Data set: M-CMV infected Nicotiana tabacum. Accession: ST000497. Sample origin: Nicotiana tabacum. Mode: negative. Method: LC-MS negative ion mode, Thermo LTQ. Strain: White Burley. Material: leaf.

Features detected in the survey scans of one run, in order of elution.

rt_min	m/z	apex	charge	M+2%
2.16	272.3	1.3e3	-	-
2.16	264.2	8.1e2	-	-
2.16	262.1	7.6e2	-	-
2.16	503.1	7.2e2	-	-
2.16	517.0	7.2e2	1	-
2.16	879.4	6.4e2	-	-
2.16	322.3	6.3e2	-	-
2.16	880.5	5.8e2	-	-
2.16	323.1	5.8e2	-	-
2.16	479.2	5.7e2	-	-
2.16	291.1	5.5e2	-	-
2.16	495.3	5.4e2	-	-
2.16	374.3	5.3e2	-	-
2.16	686.4	5.1e2	-	-
2.16	531.3	5.0e2	-	-
2.16	273.2	4.9e2	-	-
2.16	500.5	4.8e2	-	-
2.16	647.6	3.7e3	-	-
2.16	292.1	3.7e3	1	-
2.16	244.1	2.4e3	-	-
2.16	246.2	1.8e3	-	-
2.16	308.1	1.8e3	-	-
2.16	271.2	1.7e3	-	-
2.16	222.2	1.7e3	-	-
2.16	230.2	1.6e3	-	-
2.16	895.5	1.4e3	1	30
2.16	872.9	1.3e3	1	-
2.16	478.2	1.1e3	-	-
2.16	331.2	1.0e3	-	-
2.16	620.3	9.8e2	-	-
2.16	265.2	9.3e2	-	-
2.16	359.3	8.4e2	-	-
2.16	307.3	8.3e2	-	-
2.16	463.3	7.0e2	-	-
2.16	563.4	5.9e2	-	-
2.16	286.1	5.1e2	-	-
2.16	462.2	4.7e2	-	-
2.17	438.4	3.1e3	-	-
2.17	258.2	2.8e3	-	-
2.17	663.4	2.8e3	-	-
